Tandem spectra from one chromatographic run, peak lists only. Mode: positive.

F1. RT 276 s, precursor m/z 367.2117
367.2127(100)
365.2312(9)
365.1927(8)
275.2063(5)
263.0875(14)
197.1373(8)
178.0951(5)
163.0806(6)
149.1012(8)
149.0669(5)
147.1205(7)
147.0828(7)
145.1050(12)
144.0816(5)
143.0906(6)
133.1031(9)
131.0925(7)
110.0744(6)
109.1050(7)
107.0896(6)

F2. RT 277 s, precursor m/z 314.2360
314.2375(24)
255.1631(13)
255.0907(4)
232.1289(5)
223.1212(5)
189.0490(4)
185.1340(4)
171.0670(4)
162.1148(4)
161.1363(4)
156.0846(4)
153.1321(11)
144.1066(22)
137.0623(4)
135.1227(7)
133.1069(3)
131.0909(4)
121.1066(4)
111.1246(3)
110.0779(4)
109.1065(23)
107.0907(6)
105.0760(7)
95.0914(3)
93.0760(5)
86.0397(3)
85.0344(100)
81.0743(5)

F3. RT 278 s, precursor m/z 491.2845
491.2845(100)
489.3195(3)
421.2681(2)
420.2666(15)
419.2641(61)
405.1977(3)
369.1980(6)
369.1485(2)
368.1371(5)
367.1318(9)
351.1873(6)
333.1767(2)
261.1646(2)
233.1669(6)
120.0865(3)

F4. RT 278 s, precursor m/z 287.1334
275.1316(6)
254.0053(8)
253.1145(11)
247.0896(6)
229.0802(8)
218.0056(17)
212.1125(7)
203.1058(7)
202.0404(6)
199.9935(86)
181.9841(100)
173.1376(7)
163.9734(48)
163.1207(6)
162.1180(50)
147.1212(10)
145.1053(7)
144.1067(16)
143.0918(7)
135.1208(5)
133.1053(6)
121.1047(12)
119.0906(13)
107.0896(7)
105.0766(6)
103.0440(8)
93.0744(6)
85.0343(65)

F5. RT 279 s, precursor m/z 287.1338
275.1337(9)
254.0050(8)
223.1097(7)
218.0038(24)
203.1062(20)
199.9941(77)
194.0999(6)
182.9839(12)
181.9833(100)
163.9730(30)
162.1185(33)
147.1208(12)
145.1061(10)
144.1065(15)
143.0899(7)
133.1061(13)
131.0884(10)
121.1037(8)
119.0905(13)
109.1075(7)
107.0903(8)
105.0757(10)
95.0909(9)
93.0750(9)
91.0591(9)
85.0341(52)
81.0781(8)
79.0600(10)

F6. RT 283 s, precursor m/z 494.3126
492.2930(27)
491.2826(48)
430.2969(16)
420.2695(19)
419.2639(37)
395.2602(15)
394.2776(21)
376.2138(29)
349.1744(22)
331.2090(15)
330.2096(52)
313.1886(27)
312.1994(98)
304.1941(37)
288.1705(29)
287.1682(100)
277.2180(23)
258.1887(66)
245.1570(63)
241.1620(16)
203.0745(20)
165.0588(20)
161.0645(22)
157.0698(16)
136.0807(22)
135.1227(16)
133.1065(15)
109.1063(15)

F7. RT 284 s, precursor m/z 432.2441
432.2459(18)
430.2766(18)
429.2730(49)
414.2322(27)
403.2014(20)
385.1942(33)
369.1999(11)
351.1903(11)
316.1624(11)
300.1264(14)
293.2177(22)
242.1265(29)
229.0632(13)
216.1103(100)
185.1375(10)
170.1048(42)
159.1228(13)
147.1216(15)
146.0319(29)
145.1073(12)
139.1169(25)
137.0640(10)
135.1204(10)
133.1064(12)
121.1068(10)
109.1066(17)
95.0909(11)
81.0761(12)

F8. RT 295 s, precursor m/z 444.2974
444.2981(100)
351.0905(13)
308.0715(23)
271.2050(11)
255.2149(12)
227.0952(17)
221.1943(10)
211.1509(11)
203.1842(13)
189.1685(11)
180.1053(14)
177.0607(20)
173.1367(11)
171.1228(12)
159.1194(13)
151.1161(10)
147.1213(19)
145.1037(10)
144.1056(23)
137.0643(55)
133.1060(17)
127.1157(22)
123.1212(10)
119.0910(16)
109.1060(12)
107.0903(12)
95.0922(24)
85.0345(72)

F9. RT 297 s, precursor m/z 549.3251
549.3260(100)
547.3596(25)
547.3348(21)
546.3471(6)
546.3160(5)
533.3390(1)
529.3553(2)
529.3118(2)
491.3176(2)
479.3145(1)
478.3080(10)
477.3036(35)
455.3149(7)
453.2999(1)
445.2021(1)
430.3057(1)
427.1988(1)
411.2927(1)
399.3289(2)
381.3163(5)
355.2675(2)
255.2167(1)
213.1672(1)
197.1364(1)
177.0581(3)
161.1389(1)
159.1194(1)
137.0649(2)

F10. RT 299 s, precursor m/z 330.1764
330.1725(9)
266.1631(6)
227.1355(4)
226.1845(11)
226.1371(12)
225.1345(100)
209.1595(7)
208.1733(37)
162.1398(3)
157.1089(4)
155.0928(5)
149.1364(4)
141.1303(8)
139.0262(16)
133.1060(4)
123.1221(6)
119.0925(3)
110.0639(4)
109.1040(4)
96.0504(8)
95.0915(5)
93.0754(7)
81.0766(5)

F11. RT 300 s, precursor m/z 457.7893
456.2274(6)
455.2704(8)
455.2375(8)
449.2821(6)
447.2470(20)
431.2663(18)
429.2332(7)
427.1939(7)
409.1833(7)
395.2495(6)
390.2634(8)
389.2541(100)
389.2016(7)
387.2388(9)
355.2674(26)
337.2569(8)
279.2355(11)
161.1365(15)
159.1205(9)
157.1073(6)
147.1208(8)
135.1209(10)
133.1062(10)
121.1052(10)
109.1061(14)
107.0898(6)
95.0920(8)
85.0342(12)

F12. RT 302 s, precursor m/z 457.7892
456.2540(11)
455.2575(12)
448.2449(7)
447.2418(21)
445.2040(14)
429.2324(13)
427.2000(9)
390.2566(9)
389.2544(100)
387.2400(7)
356.2676(10)
355.2668(33)
351.1901(8)
333.1744(7)
299.2139(7)
177.1324(7)
161.1361(10)
159.1226(20)
149.1370(7)
147.1211(12)
145.1064(13)
144.1051(7)
135.1221(7)
133.1072(7)
131.0879(7)
121.1073(10)
107.0902(8)
85.0350(14)

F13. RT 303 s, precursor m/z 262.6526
241.1300(24)
232.1276(83)
224.1277(13)
223.1202(100)
217.0779(26)
214.1154(73)
206.1183(12)
205.1123(21)
200.1122(10)
199.0679(15)
196.1074(14)
195.1091(14)
191.1062(28)
186.1035(11)
184.0976(12)
182.1007(21)
181.0574(10)
176.0849(15)
175.0919(12)
173.0959(14)
159.1213(10)
145.1062(20)
143.0897(11)
133.1059(13)
119.0907(16)
105.0750(16)
95.0892(13)
93.0765(10)

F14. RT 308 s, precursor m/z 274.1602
269.1081(13)
233.1327(34)
224.1287(100)
223.1199(13)
215.1236(85)
211.1218(13)
206.1192(43)
200.1186(16)
197.1169(19)
196.1171(16)
196.0962(33)
191.1070(14)
181.0917(14)
161.1368(17)
159.1221(40)
147.1214(24)
145.1040(26)
143.0911(17)
133.1049(19)
131.0891(20)
119.0898(21)
109.1062(16)
107.0918(23)
105.0745(25)
98.9803(15)
95.0911(17)
93.0768(19)
91.0600(14)

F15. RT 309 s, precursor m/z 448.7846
447.2440(100)
446.7857(5)
446.2809(9)
445.2295(5)
437.2747(5)
430.2369(10)
429.2321(33)
427.2162(3)
411.2240(4)
410.2595(3)
373.2749(4)
356.2712(5)
355.2658(22)
337.2572(4)
195.1417(4)
173.1371(3)
161.1376(5)
159.1208(11)
147.1223(6)
145.1063(4)
135.1217(5)
133.1061(5)
121.1063(4)
95.0914(4)

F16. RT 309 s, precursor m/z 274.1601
271.1237(16)
269.1107(12)
251.1020(11)
233.1331(16)
231.0926(10)
224.1285(100)
215.1245(73)
206.1194(46)
205.1196(11)
203.0634(12)
200.1187(14)
197.1119(20)
196.1015(23)
189.0921(10)
183.0919(11)
172.0871(10)
169.1051(11)
161.1381(13)
159.1213(26)
159.0803(10)
147.1199(11)
145.1071(21)
133.1066(21)
121.1053(11)
119.0904(11)
105.0749(10)
95.0902(14)
81.0749(11)

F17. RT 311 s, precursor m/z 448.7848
447.2435(100)
446.7854(5)
446.2800(9)
445.2269(5)
437.2743(5)
430.2353(9)
429.2338(35)
411.2223(6)
410.7638(4)
410.2650(5)
373.2767(7)
356.2682(8)
355.2659(33)
337.2582(5)
253.1954(4)
195.1410(6)
177.1315(4)
161.1366(8)
159.1219(14)
149.1382(4)
147.1218(6)
145.1068(7)
140.1113(4)
135.1214(4)
133.1067(6)
124.0813(5)
105.0757(4)
95.0918(4)

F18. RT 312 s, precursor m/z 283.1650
269.1107(12)
233.1339(30)
224.1293(100)
215.1237(72)
206.1187(40)
205.1126(7)
203.1056(13)
200.1178(14)
197.1130(14)
196.0990(18)
190.0990(10)
187.1093(9)
173.1361(7)
161.1372(9)
159.1216(23)
157.1064(8)
147.1223(10)
145.1053(13)
143.0599(9)
133.1067(9)
121.1064(9)
119.0898(10)
107.0907(11)
105.0751(9)
98.9810(7)
95.0920(16)
93.0756(7)
81.0767(7)

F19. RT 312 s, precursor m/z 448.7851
447.2432(100)
446.2829(7)
445.2275(5)
437.7777(5)
437.2806(5)
430.2352(10)
429.2336(35)
427.2198(4)
411.2225(12)
373.2756(7)
356.2686(5)
355.2663(25)
337.2558(6)
213.1686(4)
195.1413(6)
173.1372(5)
161.1382(7)
159.1217(13)
147.1219(7)
145.1063(7)
140.1117(4)
135.1221(6)
133.1061(9)
124.0815(4)
107.0915(5)
95.0919(6)
93.0758(6)
81.0758(4)

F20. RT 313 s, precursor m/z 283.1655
271.1273(7)
269.1091(8)
233.1332(26)
224.1289(100)
215.1246(71)
206.1180(35)
205.1062(9)
203.1040(14)
200.1189(12)
197.1128(13)
196.1121(10)
196.1015(8)
191.1090(10)
187.1113(9)
187.0945(8)
181.0930(8)
161.1374(8)
159.1215(20)
157.1055(9)
147.1204(9)
145.1069(11)
133.1060(13)
131.0891(9)
119.0904(9)
107.0918(10)
105.0752(11)
95.0910(11)
81.0762(10)

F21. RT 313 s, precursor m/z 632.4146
632.4152(100)
630.3702(4)
629.3420(5)
623.9080(7)
623.4031(5)
536.2375(10)
483.2702(5)
466.2617(6)
465.2552(23)
463.2375(9)
448.2460(13)
447.2430(42)
446.2838(8)
445.2254(8)
437.2787(4)
429.2326(14)
410.2575(6)
391.2845(5)
374.2820(4)
373.2766(21)
371.2611(5)
356.2702(15)
355.2653(53)
353.2488(8)
337.2578(9)
195.1426(4)
159.1220(11)
147.1231(4)

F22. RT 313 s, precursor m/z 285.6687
271.1259(7)
269.1088(12)
251.0987(7)
233.1333(32)
224.1289(100)
215.1237(74)
209.1246(7)
206.1190(47)
203.1057(9)
200.1183(13)
197.1117(11)
196.0991(16)
194.1009(7)
190.0977(10)
187.1088(12)
161.1373(10)
159.1214(19)
147.1218(9)
145.1067(9)
143.0596(7)
133.1067(9)
131.0908(7)
119.0913(9)
107.0907(8)
105.0756(12)
95.0910(12)
93.0756(8)
81.0763(8)

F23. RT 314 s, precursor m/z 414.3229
414.3228(100)
395.2939(5)
301.1182(5)
259.1859(6)
221.1577(10)
217.2014(8)
215.1831(6)
213.1674(4)
209.1096(6)
203.1448(5)
175.1523(7)
161.1369(6)
159.1206(5)
149.1357(5)
147.1214(8)
146.1020(9)
145.1056(7)
144.1073(18)
135.1219(6)
133.1068(7)
121.1050(8)
119.0890(10)
112.1167(7)
109.1051(7)
107.0913(6)
95.0911(6)
85.0340(65)
81.0780(5)

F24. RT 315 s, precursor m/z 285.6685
271.1243(8)
269.1091(8)
253.1153(7)
251.0999(8)
233.1343(28)
224.1284(100)
215.1235(80)
206.1183(38)
203.1073(8)
200.1185(12)
197.1126(10)
196.0988(17)
190.0989(8)
187.1090(9)
187.0941(9)
181.0926(7)
161.1381(9)
159.1220(15)
157.1062(7)
147.1212(9)
145.1057(11)
133.1063(8)
121.1068(7)
119.0905(9)
107.0902(8)
105.0756(9)
98.9816(7)
95.0917(15)

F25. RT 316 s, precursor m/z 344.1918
344.1922(8)
280.1778(7)
258.1556(5)
241.1518(4)
240.1998(14)
240.1545(16)
239.1504(100)
238.1657(4)
223.1932(8)
223.1736(8)
222.1891(42)
212.1510(4)
187.0417(8)
169.1086(5)
163.1544(4)
155.1481(11)
145.1059(4)
139.0251(11)
135.1202(3)
133.1078(4)
119.0885(4)
111.0309(3)
107.0884(5)
95.0916(7)
85.0335(4)
81.0765(4)

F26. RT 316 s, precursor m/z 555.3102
555.3108(100)
553.2969(6)
426.2716(3)
394.2977(3)
392.2806(2)
334.2119(3)
333.2083(11)
243.1503(4)
231.1777(2)
203.1838(3)
190.1703(3)
189.1680(18)
183.0695(3)
164.0421(7)
162.0268(3)
161.1379(2)
160.0471(4)
147.1219(4)
146.0320(2)
144.1070(11)
133.1064(6)
130.0907(5)
130.0546(19)
122.0318(6)
119.0908(6)
105.0750(5)
91.0602(3)
85.0343(9)

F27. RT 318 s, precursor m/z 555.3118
555.3112(100)
553.2956(9)
426.2690(4)
394.2985(3)
392.2823(3)
334.2122(4)
333.2087(12)
243.1494(4)
231.1764(2)
203.1836(4)
190.1716(3)
189.1681(14)
183.0701(4)
164.0431(6)
162.0264(3)
161.1386(2)
160.0474(3)
147.1212(4)
144.1066(13)
133.1055(7)
130.0924(4)
130.0546(19)
122.0320(6)
121.1068(2)
119.0905(8)
105.0748(4)
91.0601(3)
85.0344(10)

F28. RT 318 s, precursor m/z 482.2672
381.2201(5)
354.2056(8)
353.2033(43)
336.1959(12)
335.2387(5)
335.1921(73)
317.1844(25)
290.1977(20)
289.1944(96)
279.1736(14)
246.1737(5)
245.1685(24)
203.1229(5)
189.1521(7)
188.1475(39)
177.1146(10)
176.1116(100)
169.1382(19)
166.0913(6)
162.1186(6)
160.1165(5)
160.0803(16)
159.1060(6)
158.1016(34)
132.0868(9)
126.1323(6)
120.0859(10)
86.1029(20)

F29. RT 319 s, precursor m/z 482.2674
354.2063(11)
353.2031(53)
336.1956(13)
335.1932(100)
331.0870(4)
318.1881(8)
317.1836(32)
290.1963(12)
289.1938(50)
279.1718(9)
245.1670(12)
241.1593(10)
203.1237(5)
189.1515(5)
188.1482(30)
177.1137(11)
176.1119(62)
169.1385(15)
162.1154(12)
160.1171(5)
160.0805(8)
159.1185(5)
158.1007(21)
147.1216(4)
132.0839(6)
126.1341(4)
120.0855(6)
86.1019(14)

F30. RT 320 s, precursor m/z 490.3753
490.3760(100)
488.3582(6)
488.3035(4)
487.3236(3)
481.2473(3)
465.2558(7)
464.2455(4)
463.2379(17)
447.2405(4)
445.2306(5)
340.2586(5)
339.2569(12)
311.2633(3)
271.1841(4)
255.1717(6)
237.2250(4)
219.2134(3)
183.1915(3)
165.0944(4)
149.1380(3)
144.1079(8)
135.1210(4)
130.0903(3)
121.1063(4)
109.1059(4)
107.0919(3)
95.0901(3)
85.0340(33)

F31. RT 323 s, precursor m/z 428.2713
412.2281(6)
411.2224(18)
393.2123(6)
374.2786(3)
373.2764(12)
357.2729(3)
356.2693(27)
355.2663(100)
337.2567(5)
325.2407(6)
287.2252(10)
261.1880(5)
254.2068(4)
247.1729(6)
245.1572(7)
227.1831(4)
213.1679(7)
199.1526(6)
161.1372(5)
159.1222(7)
147.1216(8)
145.1057(5)
135.1216(4)
133.1064(4)
121.1067(4)
119.0907(3)
107.0908(4)
85.0345(16)

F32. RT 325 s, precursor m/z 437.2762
434.2888(7)
429.2333(11)
428.2020(7)
427.1964(25)
411.2209(8)
410.1905(10)
409.1865(38)
407.1776(14)
356.2692(24)
355.2662(100)
353.2008(13)
339.2325(12)
335.1894(20)
317.1810(7)
276.2029(16)
267.2111(23)
247.1737(8)
245.1578(9)
241.2001(8)
227.1871(8)
204.1784(15)
199.1512(12)
161.1364(13)
147.1211(7)
145.1082(11)
135.1232(8)
131.0904(7)
121.1064(7)

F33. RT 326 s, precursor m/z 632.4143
483.2642(7)
466.2577(13)
465.2549(49)
448.2469(6)
447.2443(22)
429.2355(6)
428.2701(3)
374.2790(6)
373.2776(21)
357.2729(5)
356.2690(27)
355.2665(100)
337.2552(4)
245.1576(4)

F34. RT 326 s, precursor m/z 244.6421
239.1836(16)
233.1355(22)
224.1293(100)
215.1248(44)
206.1181(36)
203.1062(15)
203.0639(24)
197.1095(23)
196.0980(18)
190.0985(16)
185.0532(19)
183.0905(17)
177.0907(19)
170.0823(36)
169.0746(16)
159.1213(23)
157.1050(19)
145.1059(29)
143.0902(19)
131.0908(19)
119.0897(20)
115.9836(18)
107.0907(39)
105.0755(38)
97.9733(36)
93.0756(15)
91.0603(20)
81.0759(21)

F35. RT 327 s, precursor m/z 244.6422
239.1818(14)
233.1349(19)
224.1288(100)
215.1239(36)
206.1180(37)
203.1060(18)
203.0632(20)
197.1094(24)
196.0980(24)
190.0975(15)
183.0906(20)
177.0914(20)
170.0828(48)
169.0744(20)
159.1205(16)
157.1060(16)
146.1135(15)
145.1053(23)
144.0982(16)
133.1069(17)
131.0901(24)
119.0910(24)
115.9828(15)
107.0911(33)
105.0750(37)
97.9729(31)
91.0608(15)
81.0763(21)

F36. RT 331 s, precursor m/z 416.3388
416.3401(100)
414.3220(9)
411.2227(7)
397.3123(29)
355.2663(15)
340.2609(7)
339.2585(16)
239.1845(7)
227.1876(9)
213.1687(13)
201.1668(7)
199.1524(8)
187.1514(11)
185.1388(8)
173.1379(10)
161.1373(9)
159.1209(18)
149.1385(11)
147.1208(11)
145.1067(20)
144.1067(16)
121.1066(8)
119.0907(10)
109.1058(11)
107.0898(7)
105.0752(8)
95.0911(8)
85.0342(65)

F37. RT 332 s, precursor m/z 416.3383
416.3406(100)
411.2252(14)
398.3135(14)
397.3138(39)
357.2805(20)
355.2657(17)
339.2613(15)
255.2132(15)
213.1666(23)
199.1522(11)
187.1532(11)
173.1370(13)
163.1532(11)
161.1375(27)
159.1218(24)
157.1034(11)
149.1386(17)
149.1015(11)
147.1217(24)
145.1071(11)
144.1063(18)
135.1228(16)
123.1240(13)
109.1061(18)
107.0905(21)
105.0759(15)
95.0924(13)
85.0345(68)

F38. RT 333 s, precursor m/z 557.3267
557.3274(100)
555.3114(91)
465.2591(4)
428.2857(5)
394.2943(6)
336.2263(7)
335.2232(13)
333.2104(20)
277.0905(5)
274.1134(6)
246.1560(8)
203.1834(8)
191.1838(9)
189.1682(11)
183.0701(5)
164.0417(18)
149.1380(5)
144.1067(17)
135.1216(5)
131.0744(22)
130.0907(15)
130.0547(22)
122.0333(12)
121.1062(6)
119.0922(7)
107.0914(5)
103.0817(5)
85.0347(27)

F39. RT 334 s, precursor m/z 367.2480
367.2491(100)
365.2296(16)
351.3391(10)
348.2924(6)
334.3101(11)
332.3005(13)
330.2809(9)
237.1635(6)
215.1836(5)
175.1528(11)
171.1209(5)
165.0951(7)
163.1521(5)
161.1351(9)
159.1211(6)
147.1190(5)
146.1117(6)
135.1206(6)
133.1049(11)
131.0905(6)
119.0915(8)
109.1066(8)
105.0760(8)
93.0771(6)
85.0341(19)
81.0750(7)

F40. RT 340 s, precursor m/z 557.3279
557.3276(100)
555.3107(21)
555.2600(3)
428.2888(5)
396.3161(4)
381.2852(3)
380.2812(4)
365.3228(5)
336.2283(9)
335.2250(38)
333.2106(5)
274.1148(5)
251.2033(4)
243.1496(3)
233.1931(4)
191.1835(5)
164.0423(7)
159.1219(4)
145.1076(4)
144.1065(15)
135.1221(5)
130.0920(16)
130.0561(3)
122.0321(8)
121.1060(5)
109.1077(4)
107.0907(4)
85.0342(28)

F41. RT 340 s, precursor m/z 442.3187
442.3192(100)
440.3488(6)
351.2199(17)
339.2554(7)
333.2082(6)
301.2411(9)
250.1917(10)
249.1882(43)
231.1786(8)
221.1946(6)
213.1678(9)
203.1853(8)
157.1064(5)
151.1172(8)
149.1008(8)
147.1209(15)
145.1084(6)
144.1068(21)
139.1171(5)
137.1007(9)
135.1219(13)
133.1065(14)
121.1061(17)
119.0904(8)
109.1065(10)
107.0913(7)
95.0915(13)
85.0343(57)

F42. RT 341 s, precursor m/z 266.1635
233.1338(18)
224.1297(100)
215.1259(38)
206.1189(37)
203.1077(14)
203.0628(12)
199.0677(12)
197.1090(15)
196.0969(18)
190.0979(17)
189.0877(13)
185.0529(14)
183.0883(20)
177.0929(14)
170.0829(24)
169.0724(16)
161.0755(11)
159.1228(19)
147.1203(16)
145.1068(20)
133.1066(20)
131.0917(12)
119.0918(12)
115.9827(12)
107.0912(26)
105.0756(24)
97.9728(17)
81.0775(12)

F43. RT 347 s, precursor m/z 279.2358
271.1245(36)
269.1086(27)
257.1092(21)
225.1360(100)
217.0796(29)
207.1241(19)
203.0627(25)
197.1066(25)
184.0965(32)
177.0909(37)
170.0834(43)
161.1386(36)
150.0702(19)
147.1206(39)
143.0596(30)
135.1207(27)
133.1067(31)
130.0495(24)
121.1066(29)
119.0910(46)
109.1055(33)
107.0904(37)
105.0748(54)
95.0919(49)
93.0765(34)
91.0598(36)
81.0755(32)
79.0614(22)

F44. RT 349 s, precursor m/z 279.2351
271.1234(31)
269.1074(16)
257.1112(17)
233.1335(27)
225.1361(60)
224.1286(100)
217.0776(18)
215.1240(34)
197.1080(22)
196.1015(18)
184.0975(21)
183.0908(26)
177.0899(22)
171.0900(16)
170.0831(39)
161.1378(20)
147.1209(33)
133.1056(21)
123.0436(17)
119.0897(20)
109.1059(44)
107.0908(40)
105.0753(41)
95.0908(51)
93.0748(25)
91.0604(20)
81.0755(24)
79.0614(18)

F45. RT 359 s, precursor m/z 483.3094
483.3092(100)
481.2936(7)
479.2194(2)
478.2188(9)
462.3485(2)
461.2147(3)
460.2043(7)
445.2964(2)
442.1944(4)
409.3482(3)
353.2032(9)
336.1943(2)
335.1941(13)
333.2437(10)
317.1805(2)
253.1981(3)
241.2001(2)
215.1839(2)
209.1174(2)
189.1317(2)
161.1377(3)
159.1248(2)
151.0822(2)
149.1012(5)
133.1048(2)
131.0905(2)
107.0916(3)
95.0897(2)

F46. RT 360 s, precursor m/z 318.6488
300.0429(15)
282.0334(100)
264.0213(44)
256.0524(16)
254.0368(11)
246.0093(21)
239.1833(12)
238.0435(25)
228.0590(10)
222.0124(13)
220.0295(26)
218.0176(7)
210.0493(14)
203.9977(9)
202.0193(10)
199.1529(10)
173.1423(8)
171.1216(9)
159.1231(15)
149.1369(12)
147.1196(14)
145.1053(18)
133.1049(15)
119.0910(13)
107.0909(8)
105.0758(9)
95.0906(10)
81.0760(7)

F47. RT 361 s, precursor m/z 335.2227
335.2220(29)
205.1242(4)
196.1291(4)
191.1121(16)
178.0437(5)
177.1339(4)
177.0939(6)
157.1051(5)
152.0837(8)
151.0806(100)
142.0244(4)
135.1216(8)
133.1057(5)
123.0842(5)
121.1071(4)
95.0921(8)
91.0613(5)

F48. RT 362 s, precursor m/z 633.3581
633.3585(100)
563.3802(6)
504.3163(2)
472.3447(4)
456.3131(3)
411.2559(7)
274.1140(6)
243.1497(3)
183.0692(3)
171.1223(2)
164.0415(4)
148.1011(3)
145.1065(4)
144.1069(11)
133.1058(3)
131.0906(5)
130.0916(11)
130.0556(3)
122.0323(4)
121.1061(2)
119.0903(3)
117.0750(3)
107.0908(3)
105.0751(3)
95.0905(2)
93.0759(4)
91.0605(2)
85.0347(13)

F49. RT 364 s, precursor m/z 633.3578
633.3587(100)
564.3842(2)
563.3764(7)
504.3179(3)
472.3432(3)
456.3130(4)
412.2594(2)
411.2557(9)
357.2771(2)
274.1174(4)
183.0698(3)
166.0909(4)
164.0422(5)
159.1205(2)
157.1060(2)
145.1053(3)
144.1073(11)
143.0920(3)
133.1082(2)
131.0914(4)
130.0919(11)
130.0552(2)
123.1213(2)
122.0311(4)
121.1076(2)
119.0911(5)
93.0767(2)
85.0348(11)

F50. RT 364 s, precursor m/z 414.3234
414.3239(100)
395.3016(13)
367.2191(9)
357.2825(6)
335.1891(9)
213.1707(8)
211.2111(23)
193.1990(14)
187.1517(8)
173.1367(9)
161.1369(6)
159.1210(6)
149.1362(8)
147.1205(10)
145.1063(8)
144.1068(12)
137.1380(17)
135.1228(10)
133.1069(7)
123.1218(16)
121.1045(8)
119.0900(16)
111.1215(9)
109.1064(28)
107.0917(10)
97.1061(11)
95.0915(40)
81.0769(15)

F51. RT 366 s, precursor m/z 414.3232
414.3249(28)
395.2288(20)
358.2865(23)
357.2819(100)
275.2051(7)
247.1728(12)
221.1567(8)
215.1832(16)
211.2093(7)
201.1684(7)
195.1453(8)
189.1688(7)
175.1534(10)
163.1532(8)
161.1370(14)
159.1210(9)
149.1362(13)
147.1212(25)
145.1066(8)
135.1220(16)
133.1064(14)
123.1227(9)
121.1071(10)
119.0904(11)
109.1071(17)
107.0921(10)
95.0916(19)
81.0768(11)

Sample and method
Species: Mus musculus
Instrument: impact
This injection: latitude and longitude as deposited: 32.84 N, 117.26 W; method: LC-MS C18 positive ESI, maXis Impact; treatment: uninfected control; extract: 50% methanol; health: healthy; infection phase: pre; material: feces; time: day 0 post-infection
